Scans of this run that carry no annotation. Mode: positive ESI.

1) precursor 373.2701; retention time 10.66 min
373.2708[1.00]
159.1030[0.12]
116.9948[0.09]
295.3457[0.09]
217.1617[0.09]
345.7128[0.09]
314.1667[0.08]
354.3718[0.08]
235.1686[0.06]
267.0005[0.06]
371.0710[0.06]
83.0865[0.05]
343.2595[0.05]
115.0195[0.05]

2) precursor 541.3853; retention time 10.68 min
541.3845[1.00]
539.3690[0.83]
523.3829[0.10]
318.2167[0.07]
191.1057[0.07]
538.3837[0.06]
137.1378[0.06]
140.0667[0.05]
219.1339[0.05]
190.1303[0.05]
347.2450[0.05]
526.4384[0.05]
525.3893[0.04]
319.2232[0.04]

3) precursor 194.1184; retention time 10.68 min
194.1200[1.00]
135.0421[0.18]
185.1297[0.13]
117.0910[0.09]
148.0909[0.09]
153.9346[0.08]
159.1193[0.08]
153.0657[0.08]
183.0549[0.08]

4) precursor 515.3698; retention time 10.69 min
515.3677[1.00]
513.3528[0.71]
499.3796[0.08]
138.0664[0.06]
495.3480[0.06]
480.2776[0.06]
205.0845[0.05]
175.1131[0.03]
512.3958[0.03]
201.1591[0.03]
290.1918[0.03]
329.2453[0.03]
347.1778[0.03]
122.1074[0.02]

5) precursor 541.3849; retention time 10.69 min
541.3848[1.00]
539.3682[0.86]
538.5284[0.08]
539.5104[0.05]
283.2867[0.05]
262.1595[0.05]
260.1387[0.04]
318.2272[0.04]
539.2710[0.04]
234.0130[0.04]
234.0857[0.04]
503.3650[0.04]
94.0419[0.04]
523.4515[0.04]

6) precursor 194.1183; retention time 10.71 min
194.1193[1.00]
135.0426[0.40]

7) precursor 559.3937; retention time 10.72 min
559.3943[1.00]
557.3855[0.62]
556.4079[0.43]
557.4579[0.32]
542.3784[0.06]
203.1422[0.05]
541.3751[0.05]
235.1747[0.05]
417.3480[0.04]
197.1511[0.04]
537.0743[0.04]
539.2485[0.04]
538.8564[0.04]
84.0871[0.04]

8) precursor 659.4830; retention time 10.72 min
659.4852[1.00]
657.4753[0.95]
656.4440[0.15]
641.4714[0.07]
140.0669[0.07]
639.4506[0.07]
657.5742[0.07]
379.2441[0.06]
657.3828[0.06]
362.2830[0.06]
656.5270[0.06]
265.2635[0.06]
279.2516[0.05]
379.1918[0.05]

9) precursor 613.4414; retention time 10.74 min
613.4437[1.00]
611.4401[0.43]
611.3860[0.11]
327.2310[0.09]
595.4226[0.08]
240.9126[0.08]
148.0079[0.07]
151.1097[0.07]
332.2669[0.06]
556.1295[0.06]
597.4383[0.06]
610.5163[0.06]
293.2964[0.06]
384.3420[0.06]

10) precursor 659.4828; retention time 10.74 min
657.4758[1.00]
659.4799[1.00]
656.4550[0.36]
641.4706[0.14]
640.4700[0.11]
639.4745[0.11]
623.4765[0.11]
318.2240[0.09]
366.1300[0.08]
657.3863[0.08]
299.2549[0.08]
642.4769[0.08]
657.3259[0.08]
378.2725[0.08]

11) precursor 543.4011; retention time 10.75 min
541.3828[1.00]
543.3997[0.93]
540.3755[0.20]
525.3842[0.09]
219.1331[0.06]
318.2154[0.05]
166.0928[0.04]
263.2350[0.04]
236.1386[0.04]
540.5400[0.04]
292.2007[0.03]
121.1052[0.03]
307.2727[0.03]
526.3911[0.03]

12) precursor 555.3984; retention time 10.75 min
555.4027[1.00]
553.3929[0.18]
552.3671[0.07]
203.1454[0.07]
207.0983[0.06]
371.1029[0.05]
363.2672[0.05]
233.2005[0.05]
101.0727[0.05]
218.0526[0.05]
551.2703[0.05]
279.2315[0.04]
297.0803[0.04]
534.5052[0.04]

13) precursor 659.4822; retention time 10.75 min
657.4667[1.00]
659.4865[0.92]
656.4509[0.17]
148.0064[0.12]
642.4676[0.08]
140.0690[0.08]
641.4794[0.06]
249.1847[0.06]
149.1324[0.06]
307.1954[0.05]
305.2498[0.05]
327.0841[0.05]
639.4720[0.05]
657.3726[0.05]

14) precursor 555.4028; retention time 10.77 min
555.3979[1.00]
553.3844[0.28]
497.3267[0.10]
149.0950[0.10]
355.0746[0.10]
371.0948[0.10]
83.0832[0.09]
553.3019[0.08]
149.1378[0.08]
335.2384[0.08]
553.3456[0.08]
279.2322[0.07]
411.2484[0.07]
461.3570[0.07]

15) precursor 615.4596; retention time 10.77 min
613.4422[1.00]
615.4561[0.86]
612.4355[0.15]
613.5007[0.13]
595.4329[0.10]
147.1218[0.10]
502.2595[0.09]
343.6569[0.08]
157.0717[0.08]
203.1358[0.07]
146.0984[0.07]
184.0728[0.07]
583.4460[0.07]
282.2443[0.07]

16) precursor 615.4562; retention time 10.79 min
615.4560[1.00]
613.4459[0.93]
235.1276[0.17]
597.4498[0.17]
612.4266[0.12]
612.4788[0.12]
502.2558[0.11]
181.1001[0.11]
201.0699[0.11]
302.2315[0.10]
597.4034[0.10]
167.1098[0.10]
425.2597[0.10]
577.4428[0.10]

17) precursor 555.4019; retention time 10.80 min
555.3986[1.00]
553.3851[0.49]
552.3851[0.10]
223.0598[0.10]
541.3758[0.08]
539.3933[0.07]
147.1141[0.07]
229.1192[0.06]
411.3444[0.06]
246.2349[0.06]
298.2634[0.06]
235.1750[0.06]
372.0994[0.06]
423.8460[0.06]

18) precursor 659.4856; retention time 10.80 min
657.4864[1.00]
659.4843[0.92]
656.4648[0.24]
641.4732[0.12]
639.4539[0.09]
140.0749[0.08]
232.0593[0.08]
359.2377[0.08]
656.6036[0.08]
657.2805[0.08]
256.1524[0.07]
551.3258[0.07]
623.4677[0.07]
211.0650[0.07]

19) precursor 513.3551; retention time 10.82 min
513.3528[1.00]
511.3534[0.10]
197.1371[0.07]
221.1568[0.06]
499.4442[0.05]
309.1363[0.05]
290.1970[0.05]
480.2609[0.05]
111.1144[0.05]
276.1748[0.05]
497.3701[0.05]
79.0539[0.05]
307.2698[0.04]
189.1339[0.04]

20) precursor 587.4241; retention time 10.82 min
299.1382[1.00]
587.4271[0.29]
585.4104[0.26]
300.1442[0.14]
271.1432[0.05]
198.1130[0.04]
585.4967[0.03]
211.1204[0.03]
255.1326[0.03]
254.1185[0.03]
299.9927[0.03]
395.3285[0.03]
159.1190[0.03]
568.4102[0.03]

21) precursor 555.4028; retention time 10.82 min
555.4006[1.00]
553.3892[0.47]
499.3385[0.19]
234.0888[0.16]
411.3398[0.14]
179.1102[0.12]
539.4323[0.11]
245.2209[0.10]
444.3963[0.10]
249.0740[0.10]
298.2654[0.09]
412.3397[0.09]
461.4042[0.09]
81.0732[0.08]

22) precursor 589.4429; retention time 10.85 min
587.4229[1.00]
589.4415[0.71]
300.1419[0.58]
586.4145[0.35]
299.1425[0.33]
350.1778[0.11]
573.4603[0.09]
571.4448[0.08]
279.1465[0.07]
299.2845[0.06]
572.4398[0.06]
237.1169[0.06]
586.2203[0.06]
557.4658[0.06]

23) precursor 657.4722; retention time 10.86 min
657.4695[1.00]
655.4584[0.46]
655.4224[0.22]
639.4536[0.13]
331.2621[0.11]
641.4788[0.10]
654.4875[0.09]
229.0375[0.08]
167.1126[0.08]
265.2543[0.08]
640.4729[0.08]
642.4629[0.07]
375.1501[0.07]
486.2078[0.07]

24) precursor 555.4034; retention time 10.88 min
555.4036[1.00]
553.3925[0.19]
81.0701[0.09]
553.4364[0.06]
487.3729[0.05]
303.2326[0.05]
356.0673[0.05]
329.2326[0.05]
552.4108[0.05]
476.7835[0.05]
411.3397[0.04]
541.3728[0.04]
195.0964[0.04]
514.2836[0.04]

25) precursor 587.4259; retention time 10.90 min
587.4279[1.00]
585.4136[0.82]
299.1414[0.57]
300.1423[0.16]
585.3525[0.15]
230.1157[0.09]
571.4313[0.08]
126.0214[0.08]
295.1238[0.07]
321.2068[0.07]
572.4523[0.07]
415.3587[0.07]
584.3851[0.06]
308.1262[0.06]

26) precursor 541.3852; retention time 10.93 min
541.3863[1.00]
539.3659[0.38]
262.1503[0.07]
318.2161[0.06]
538.5157[0.05]
523.3738[0.04]
538.3763[0.04]
247.1309[0.03]
320.2332[0.03]
180.0818[0.03]
347.2564[0.03]
205.1196[0.03]
290.1853[0.02]
525.3929[0.02]

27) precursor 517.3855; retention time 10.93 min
515.3709[1.00]
517.3853[0.44]
463.3015[0.07]
159.1160[0.07]
337.2549[0.07]
514.3576[0.07]
481.2729[0.07]
320.2671[0.06]
515.1379[0.06]
177.1268[0.06]
183.1144[0.06]
285.2148[0.05]
462.2630[0.05]
181.1342[0.05]

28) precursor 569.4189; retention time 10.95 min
569.4174[1.00]
567.4048[0.53]
264.2715[0.16]
566.3786[0.13]
548.5385[0.11]
265.2805[0.09]
251.1904[0.09]
133.1086[0.07]
346.2483[0.07]
555.4394[0.07]
549.5357[0.07]
146.1115[0.06]
316.2104[0.06]
184.0785[0.06]

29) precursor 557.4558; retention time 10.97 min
555.3998[1.00]
557.4518[0.56]
554.4061[0.29]
555.3229[0.25]
390.3516[0.13]
147.1135[0.13]
333.2823[0.13]
508.3983[0.13]
251.0899[0.12]
291.2352[0.12]
174.9932[0.11]
389.3317[0.11]
432.3875[0.11]
540.4629[0.11]

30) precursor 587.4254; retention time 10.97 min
587.4250[1.00]
585.4144[0.86]
299.1391[0.44]
584.4040[0.18]
442.3896[0.11]
295.1213[0.10]
585.4832[0.10]
585.3110[0.08]
308.1285[0.07]
517.7463[0.07]
286.1297[0.07]
584.4964[0.07]
305.1620[0.07]
170.9389[0.07]

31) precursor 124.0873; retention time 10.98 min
124.0869[1.00]
77.0167[0.03]

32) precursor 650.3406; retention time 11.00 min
650.3400[1.00]
552.5296[0.79]
204.0860[0.37]
647.4661[0.35]
186.0780[0.33]
264.2703[0.33]
366.1420[0.25]
648.4949[0.20]
138.0542[0.19]
553.5364[0.19]
648.5997[0.18]
126.0557[0.14]
648.4371[0.14]
278.9953[0.13]

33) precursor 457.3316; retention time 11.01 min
457.3354[1.00]
401.2685[0.52]
345.2171[0.28]
123.0473[0.23]
401.2034[0.20]
97.0969[0.20]
435.2473[0.18]
195.1076[0.17]
205.1183[0.15]
402.2764[0.14]
346.2224[0.14]
435.7411[0.14]
455.3464[0.14]
222.1545[0.13]

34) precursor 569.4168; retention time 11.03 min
569.4188[1.00]
567.3996[0.57]
548.5442[0.25]
566.3900[0.15]
264.2684[0.13]
346.2401[0.08]
566.4352[0.08]
275.2310[0.07]
554.3114[0.07]
252.2702[0.07]
265.2810[0.07]
219.1364[0.07]
335.2603[0.07]
515.3702[0.07]

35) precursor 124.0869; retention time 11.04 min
124.0869[1.00]
116.9706[0.03]

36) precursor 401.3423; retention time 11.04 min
401.3388[1.00]
175.1111[0.13]
177.1239[0.13]
399.2699[0.12]
399.2982[0.09]
399.3332[0.09]
383.3301[0.08]
141.1263[0.08]
119.0840[0.07]
143.0655[0.07]
145.0497[0.06]
238.1704[0.06]
333.1338[0.06]
365.3205[0.06]

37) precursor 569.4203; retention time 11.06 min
569.4153[1.00]
567.4045[0.42]
566.3403[0.13]
264.2625[0.11]
290.1832[0.11]
548.5321[0.08]
231.1934[0.07]
265.2830[0.07]
282.2715[0.07]
113.0996[0.07]
143.0889[0.07]
304.1504[0.06]
474.3682[0.06]
234.0894[0.06]

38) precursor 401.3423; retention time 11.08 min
401.3383[1.00]
399.2687[0.12]
399.2328[0.11]
243.2039[0.09]
374.0216[0.09]
382.7443[0.08]
183.1142[0.08]
117.0755[0.08]
356.1119[0.08]
381.7509[0.07]
381.1928[0.07]
163.0848[0.07]
159.1141[0.06]
179.0336[0.06]

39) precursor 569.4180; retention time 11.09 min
569.4160[1.00]
567.4017[0.34]
567.3383[0.10]
549.5404[0.09]
548.5229[0.09]
346.2447[0.08]
217.0871[0.07]
566.3903[0.06]
330.2664[0.06]
264.2684[0.06]
83.0848[0.05]
165.1301[0.05]
265.2699[0.05]
246.1629[0.05]

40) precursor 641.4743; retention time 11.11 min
641.4794[1.00]
639.4558[0.28]
638.4431[0.13]
362.2475[0.08]
279.2355[0.07]
624.4761[0.07]
301.1387[0.07]
602.5182[0.06]
317.2073[0.06]
265.2730[0.06]
334.1729[0.05]
411.3339[0.05]
639.5447[0.05]
97.0644[0.05]

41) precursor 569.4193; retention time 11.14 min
569.4199[1.00]
567.3947[0.32]
264.2666[0.23]
548.5419[0.17]
551.4148[0.11]
279.2298[0.10]
290.1831[0.10]
351.2689[0.08]
567.3386[0.08]
315.1940[0.07]
549.5013[0.07]
292.3062[0.07]
174.1000[0.06]
249.7724[0.06]

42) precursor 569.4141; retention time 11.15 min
569.4187[1.00]
567.4025[0.79]
548.5337[0.25]
264.2701[0.15]
346.2461[0.12]
566.4030[0.11]
208.0438[0.08]
167.0722[0.07]
279.2308[0.07]
282.2859[0.07]
450.3198[0.07]
350.2188[0.06]
449.9612[0.06]
549.3821[0.06]

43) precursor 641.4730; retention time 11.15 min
641.4760[1.00]
639.4568[0.22]
638.4516[0.17]
346.2386[0.08]
235.1310[0.06]
257.2222[0.05]
639.3904[0.05]
343.2238[0.05]
355.3163[0.05]
345.2409[0.05]
109.1004[0.05]
458.7800[0.04]
638.2119[0.04]
324.0419[0.04]

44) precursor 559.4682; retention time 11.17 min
559.4709[1.00]
557.4236[0.48]
557.3571[0.48]
557.4561[0.41]
557.3853[0.37]
175.1444[0.20]
556.3981[0.18]
173.0265[0.13]
135.1115[0.12]
280.1535[0.12]
165.0892[0.12]
251.2015[0.12]
523.4545[0.12]
133.0974[0.11]

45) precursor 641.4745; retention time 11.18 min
641.4713[1.00]
639.4617[0.23]
638.4449[0.15]
625.4898[0.07]
346.2478[0.06]
237.0286[0.05]
194.1277[0.04]
345.2455[0.04]
350.2115[0.04]
542.2483[0.04]
362.2418[0.04]
626.5106[0.03]
319.2126[0.03]
142.0495[0.03]

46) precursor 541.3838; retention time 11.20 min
541.3857[1.00]
539.3337[0.11]
539.3638[0.10]
234.0846[0.04]
348.2631[0.04]
163.0703[0.03]
538.5411[0.02]
192.1122[0.02]
175.0753[0.02]
262.1502[0.02]
539.2664[0.02]
191.0671[0.02]
503.3980[0.02]
538.3848[0.02]

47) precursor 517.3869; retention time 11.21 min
517.3871[1.00]
515.3721[0.77]
514.3693[0.12]
481.2720[0.10]
405.3009[0.09]
480.2758[0.07]
361.3161[0.06]
246.1575[0.06]
499.4078[0.06]
513.3459[0.06]
417.2597[0.05]
153.0905[0.05]
307.2608[0.05]
515.2674[0.05]

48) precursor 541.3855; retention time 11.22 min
541.3862[1.00]
539.3681[0.10]
539.3300[0.09]
262.1552[0.04]
234.0877[0.03]
95.0857[0.03]
318.2219[0.02]
163.0711[0.02]
525.3922[0.02]
538.5205[0.02]
205.0840[0.02]
235.1256[0.02]
247.1327[0.02]
235.0958[0.02]

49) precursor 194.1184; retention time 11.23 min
194.1201[1.00]
135.0426[0.28]
135.8902[0.10]
134.0700[0.07]
150.0777[0.07]

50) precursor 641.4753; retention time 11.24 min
641.4728[1.00]
639.4642[0.30]
638.4388[0.04]
623.4877[0.04]
279.2310[0.04]
625.4788[0.03]
303.2693[0.03]
625.5164[0.03]
639.5322[0.03]
232.1456[0.02]
264.1259[0.02]
625.4426[0.02]
95.0890[0.02]
364.2538[0.02]

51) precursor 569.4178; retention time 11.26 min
569.4136[1.00]
567.4047[0.50]
346.2465[0.11]
264.2721[0.07]
548.5358[0.07]
137.1310[0.05]
551.4012[0.05]
318.2129[0.05]
567.1873[0.05]
262.1562[0.04]
513.3152[0.04]
435.3562[0.04]
536.4952[0.04]
279.2378[0.04]

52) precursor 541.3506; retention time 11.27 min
541.3576[1.00]
539.3524[0.07]
525.3962[0.06]
262.1540[0.06]
260.1382[0.05]
538.3906[0.05]
163.0732[0.05]
485.2901[0.03]
148.0087[0.03]
505.4103[0.03]
526.3934[0.03]
235.0939[0.02]
484.2912[0.02]
521.4001[0.02]

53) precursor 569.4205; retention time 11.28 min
569.4189[1.00]
567.3984[0.36]
549.5572[0.08]
553.4125[0.05]
121.1014[0.04]
316.1948[0.04]
548.5403[0.04]
566.3903[0.04]
264.2643[0.04]
265.2711[0.04]
550.5478[0.04]
147.1159[0.03]
552.4205[0.03]
318.2247[0.03]

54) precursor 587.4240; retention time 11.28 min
299.1385[1.00]
587.4277[0.94]
585.4125[0.60]
584.4274[0.27]
300.1490[0.16]
255.1425[0.09]
585.2933[0.07]
295.9651[0.07]
569.4161[0.06]
301.1476[0.06]
585.3566[0.06]
240.1307[0.06]
167.1041[0.05]
234.0826[0.05]

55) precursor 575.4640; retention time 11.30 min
575.4647[1.00]
572.4365[0.81]
573.4454[0.66]
461.3678[0.52]
279.2313[0.34]
559.4570[0.33]
135.1176[0.28]
557.4711[0.22]
573.3724[0.20]
389.3421[0.19]
558.4597[0.19]
263.2321[0.16]
539.4578[0.16]
555.4409[0.16]

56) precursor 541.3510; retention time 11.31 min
541.3502[1.00]
539.3345[0.03]
262.1516[0.03]
485.2884[0.02]
234.0904[0.02]
538.3993[0.01]
538.2818[0.01]
539.5187[0.01]
525.3777[0.01]
178.0253[0.01]
193.0783[0.01]
191.0683[0.01]
275.1556[0.01]
306.2247[0.01]

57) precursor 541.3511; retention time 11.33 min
541.3502[1.00]
539.3752[0.05]
539.3301[0.04]
485.2823[0.03]
538.3942[0.02]
539.5089[0.01]
302.2160[0.01]
538.2787[0.01]
152.0424[0.01]
275.1720[0.01]
190.1335[0.01]
163.0748[0.01]
205.0859[0.01]
282.2848[0.01]

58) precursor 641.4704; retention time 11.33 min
641.4767[1.00]
639.4622[0.31]
638.1351[0.09]
364.2553[0.07]
638.4517[0.06]
623.4608[0.05]
639.3894[0.04]
360.2270[0.04]
295.2504[0.04]
124.0880[0.04]
625.4803[0.04]
263.1599[0.04]
347.2501[0.04]
163.1143[0.03]

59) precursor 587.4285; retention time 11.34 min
587.4228[1.00]
299.1390[0.66]
585.4075[0.57]
585.4841[0.24]
300.1383[0.22]
584.4381[0.15]
569.4132[0.08]
585.2651[0.08]
584.3560[0.07]
286.1290[0.06]
299.0857[0.06]
215.0483[0.05]
308.1317[0.05]
585.5593[0.05]

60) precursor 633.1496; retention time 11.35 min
633.1493[1.00]
631.4547[0.07]
223.0610[0.04]
630.4639[0.03]
357.0715[0.03]
301.0576[0.03]
373.0991[0.03]
356.0689[0.02]
285.0085[0.02]
148.0024[0.02]
203.0254[0.02]
372.1017[0.01]
362.0255[0.01]
121.1055[0.01]

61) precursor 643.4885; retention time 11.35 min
643.4883[1.00]
641.4739[0.93]
640.4604[0.23]
362.2414[0.06]
625.4818[0.06]
641.3661[0.05]
641.8533[0.05]
627.4916[0.05]
639.4581[0.05]
333.1987[0.04]
501.3515[0.03]
623.4589[0.03]
466.5173[0.03]
263.1678[0.03]

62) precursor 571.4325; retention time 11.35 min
571.4340[1.00]
569.4206[0.73]
568.4066[0.19]
204.0889[0.07]
461.3588[0.07]
264.2717[0.07]
279.2321[0.06]
262.1573[0.05]
330.2608[0.05]
553.4365[0.05]
346.2499[0.04]
551.4023[0.04]
569.3284[0.04]
467.7741[0.04]

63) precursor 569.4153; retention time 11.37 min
569.4160[1.00]
567.4049[0.60]
264.2708[0.10]
282.2828[0.07]
566.3882[0.06]
548.5409[0.06]
204.0784[0.05]
236.9888[0.05]
171.0754[0.05]
553.4273[0.05]
347.2382[0.05]
192.1100[0.04]
291.1971[0.04]
138.0552[0.04]

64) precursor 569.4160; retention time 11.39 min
569.4164[1.00]
567.4057[0.50]
264.2744[0.14]
317.2107[0.13]
566.4365[0.13]
551.4044[0.11]
549.5508[0.10]
265.2292[0.09]
275.1573[0.09]
138.0536[0.08]
186.0798[0.07]
233.1489[0.07]
282.2780[0.07]
567.4815[0.07]

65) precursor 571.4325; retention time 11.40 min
571.4333[1.00]
569.4141[0.82]
568.4056[0.16]
204.0865[0.12]
557.4531[0.10]
569.3123[0.09]
264.2674[0.05]
279.2288[0.05]
219.1738[0.04]
555.4324[0.04]
138.0525[0.04]
569.5545[0.04]
461.3690[0.04]
569.8135[0.03]

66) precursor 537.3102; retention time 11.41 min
537.3076[1.00]
235.0956[0.15]
83.0854[0.14]
535.3765[0.14]
234.0917[0.14]
169.0517[0.12]
239.1301[0.12]
264.2778[0.12]
520.3707[0.11]
258.1617[0.10]
519.4681[0.10]
519.3638[0.09]
201.0864[0.09]
463.2740[0.08]

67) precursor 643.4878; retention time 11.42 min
643.4908[1.00]
641.4748[0.66]
640.4623[0.10]
363.2479[0.03]
623.4692[0.03]
163.1568[0.02]
640.5182[0.02]
207.1373[0.02]
263.1674[0.02]
639.4717[0.02]
374.2280[0.02]
436.1599[0.02]
335.1981[0.02]
307.1866[0.02]

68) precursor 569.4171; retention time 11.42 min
569.4183[1.00]
567.4018[0.39]
548.5466[0.08]
205.1205[0.08]
318.2193[0.08]
290.1861[0.08]
264.2759[0.07]
567.3344[0.07]
566.3344[0.07]
204.0869[0.06]
262.1565[0.06]
553.4285[0.06]
320.2314[0.05]
259.2078[0.05]

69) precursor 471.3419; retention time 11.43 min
471.3452[1.00]
469.3260[0.44]
469.3834[0.09]
388.7459[0.08]
313.2431[0.07]
83.0864[0.07]
216.1142[0.07]
313.2846[0.07]
190.0127[0.06]
295.2301[0.06]
353.2438[0.06]
207.0198[0.06]
110.1057[0.06]
453.2581[0.06]

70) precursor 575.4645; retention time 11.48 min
573.4478[1.00]
572.4354[0.89]
575.4633[0.84]
557.4604[0.72]
279.2304[0.50]
559.4648[0.36]
389.3420[0.32]
461.3578[0.29]
539.4491[0.25]
271.1640[0.21]
573.3542[0.18]
417.3746[0.17]
537.3017[0.17]
135.1178[0.16]

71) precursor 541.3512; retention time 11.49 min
541.3514[1.00]
234.0876[0.22]
235.0926[0.05]
539.3648[0.02]
175.0713[0.02]
329.2482[0.01]
233.0821[0.01]
485.2973[0.01]
538.2907[0.01]
264.2647[0.01]
347.2995[0.01]
236.0885[0.01]
538.5198[0.01]

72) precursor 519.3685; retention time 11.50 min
307.2670[1.00]
517.3847[0.71]
519.3734[0.53]
516.3957[0.41]
95.0889[0.38]
503.4128[0.19]
482.2610[0.16]
437.3367[0.15]
131.0884[0.15]
126.0238[0.14]
243.2090[0.14]
480.2770[0.14]
483.4288[0.14]
516.5217[0.13]

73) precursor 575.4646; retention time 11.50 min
572.4350[1.00]
573.4423[0.99]
575.4621[0.81]
557.4489[0.48]
461.3675[0.44]
389.3377[0.40]
558.4656[0.37]
462.3643[0.32]
559.4576[0.30]
123.1173[0.29]
560.4715[0.23]
279.2379[0.23]
425.3398[0.21]
572.3735[0.21]

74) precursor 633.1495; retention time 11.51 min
633.1485[1.00]
631.4438[0.30]
279.2320[0.13]
629.4485[0.10]
148.0050[0.10]
630.4319[0.09]
221.1861[0.08]
374.0956[0.08]
135.0793[0.08]
269.1908[0.08]
447.1000[0.08]
299.2021[0.08]
525.4716[0.08]
231.1807[0.07]

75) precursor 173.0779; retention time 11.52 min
173.0812[1.00]
130.0601[0.29]
102.9510[0.15]
148.0892[0.14]

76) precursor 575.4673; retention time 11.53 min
573.4407[1.00]
575.4630[0.83]
572.4352[0.82]
389.3463[0.76]
557.4587[0.54]
279.2296[0.45]
559.4654[0.36]
305.2459[0.29]
462.3636[0.25]
390.3557[0.25]
444.3613[0.23]
277.2184[0.21]
461.3810[0.20]
135.1162[0.19]

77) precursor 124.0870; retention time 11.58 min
124.0864[1.00]
124.0386[0.19]
123.0916[0.13]
123.0496[0.03]

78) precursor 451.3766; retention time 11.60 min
451.3741[1.00]
449.3253[0.10]
171.0267[0.08]
319.2831[0.08]
433.3589[0.07]
304.1935[0.07]
160.0402[0.06]
260.7192[0.06]
302.1399[0.06]
227.1115[0.06]
314.1880[0.06]
389.3246[0.06]
145.0998[0.05]
161.0976[0.05]

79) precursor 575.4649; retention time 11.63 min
572.4395[1.00]
575.4588[0.89]
573.4471[0.83]
573.4055[0.68]
389.3413[0.59]
559.4816[0.49]
557.4596[0.32]
555.4284[0.24]
137.1309[0.22]
149.1299[0.21]
461.3738[0.20]
288.2100[0.17]
95.0875[0.16]
185.1351[0.15]

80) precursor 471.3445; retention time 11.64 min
471.3398[1.00]
469.3983[0.14]
305.1306[0.13]
469.3326[0.13]
243.1945[0.11]
417.2576[0.10]
301.1857[0.10]
469.2513[0.09]
249.0691[0.08]
361.1902[0.08]
439.3607[0.08]
333.0752[0.07]
468.8546[0.07]
203.1799[0.06]

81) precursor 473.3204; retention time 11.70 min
471.3438[1.00]
361.1903[0.35]
473.3194[0.35]
417.2619[0.19]
362.1912[0.14]
174.0444[0.11]
163.1148[0.10]
305.1283[0.10]
417.2254[0.10]
249.0742[0.09]
361.0760[0.09]
314.2847[0.08]
438.3777[0.08]
219.1743[0.07]

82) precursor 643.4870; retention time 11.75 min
643.4883[1.00]
641.4777[0.38]
640.4529[0.08]
336.2301[0.04]
640.4980[0.04]
641.4064[0.03]
623.4608[0.03]
205.1249[0.03]
541.3979[0.03]
243.1755[0.03]
161.0942[0.03]
235.1332[0.02]
275.1938[0.02]
641.3734[0.02]

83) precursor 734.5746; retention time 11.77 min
572.5247[1.00]
184.0741[0.63]
554.5156[0.45]
282.2801[0.36]
264.2697[0.25]
573.5248[0.24]
732.5479[0.23]
555.5159[0.16]
536.5095[0.13]
731.5555[0.11]
300.2948[0.10]
731.5309[0.10]
574.5356[0.09]
265.2544[0.09]

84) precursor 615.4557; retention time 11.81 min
615.4553[1.00]
613.4423[0.34]
612.4399[0.07]
576.4310[0.06]
225.1913[0.04]
325.2847[0.04]
364.2520[0.03]
531.9080[0.03]
604.4574[0.03]
177.0530[0.03]
210.1153[0.03]
278.2527[0.03]
294.1182[0.03]
334.2561[0.03]

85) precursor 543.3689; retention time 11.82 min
543.3652[1.00]
541.3836[0.21]
540.4161[0.04]
235.0957[0.04]
487.3064[0.04]
175.1016[0.03]
290.1834[0.03]
258.0197[0.02]
485.3585[0.02]
329.1721[0.02]
107.0502[0.02]
191.0987[0.02]
262.0647[0.02]
219.1357[0.02]

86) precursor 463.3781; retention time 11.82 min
463.3750[1.00]
445.3654[0.21]
139.0748[0.18]
125.0589[0.07]
347.3329[0.06]
417.3777[0.05]
177.0855[0.04]
127.0749[0.04]
83.0836[0.04]
428.2067[0.04]
149.0748[0.03]
429.3742[0.03]
446.3748[0.03]
193.0434[0.03]

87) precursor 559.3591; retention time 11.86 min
559.3598[1.00]
251.0893[0.76]
101.0699[0.20]
557.4519[0.16]
556.4021[0.11]
539.4456[0.07]
195.1371[0.06]
450.3535[0.06]
252.0904[0.05]
489.3711[0.05]
137.1352[0.05]
305.2505[0.05]
219.0656[0.05]
543.4432[0.05]

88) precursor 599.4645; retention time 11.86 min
599.4604[1.00]
597.4446[0.41]
279.2271[0.07]
147.1209[0.07]
348.2668[0.06]
124.0854[0.06]
165.1609[0.05]
596.4232[0.05]
173.1291[0.05]
362.3423[0.05]
113.0771[0.05]
513.4070[0.05]
144.0051[0.04]
322.2717[0.04]

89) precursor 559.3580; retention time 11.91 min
559.3616[1.00]
251.0891[0.93]
557.4606[0.63]
557.4162[0.32]
101.0694[0.17]
276.1728[0.14]
252.0957[0.13]
543.4738[0.12]
219.0611[0.12]
449.6796[0.10]
258.1498[0.09]
488.3976[0.09]
97.1006[0.09]
545.4446[0.08]

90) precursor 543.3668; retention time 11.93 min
543.3670[1.00]
541.3887[0.11]
234.0857[0.07]
235.0969[0.04]
540.4064[0.03]
175.0739[0.02]
191.1032[0.02]
541.2953[0.02]
540.4531[0.02]
233.0894[0.01]
292.2020[0.01]
527.4020[0.01]
252.1031[0.01]
150.1738[0.01]

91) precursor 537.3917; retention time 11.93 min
537.3881[1.00]
258.1570[0.37]
302.2234[0.23]
173.0921[0.17]
259.1649[0.16]
282.2785[0.09]
535.3613[0.08]
191.1039[0.07]
534.4394[0.07]
101.0686[0.06]
478.3504[0.06]
133.1078[0.06]
263.1564[0.05]
405.3110[0.05]

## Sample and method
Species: Mus musculus
Mass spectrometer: maXis
Study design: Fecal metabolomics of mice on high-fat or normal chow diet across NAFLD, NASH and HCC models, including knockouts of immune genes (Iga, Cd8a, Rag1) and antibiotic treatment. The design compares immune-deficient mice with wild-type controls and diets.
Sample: material: feces; health: NASH, obesity, ABX; method: reverse phase C18, ESI positive, maXis Impact HD; strain: C57Bl/6; treatment: high-fat diet; time: 6 months; antibiotics: ampicillin, vancomycin, neomycin, metronidazole; extract: ethanol-water (9:1)
Dataset: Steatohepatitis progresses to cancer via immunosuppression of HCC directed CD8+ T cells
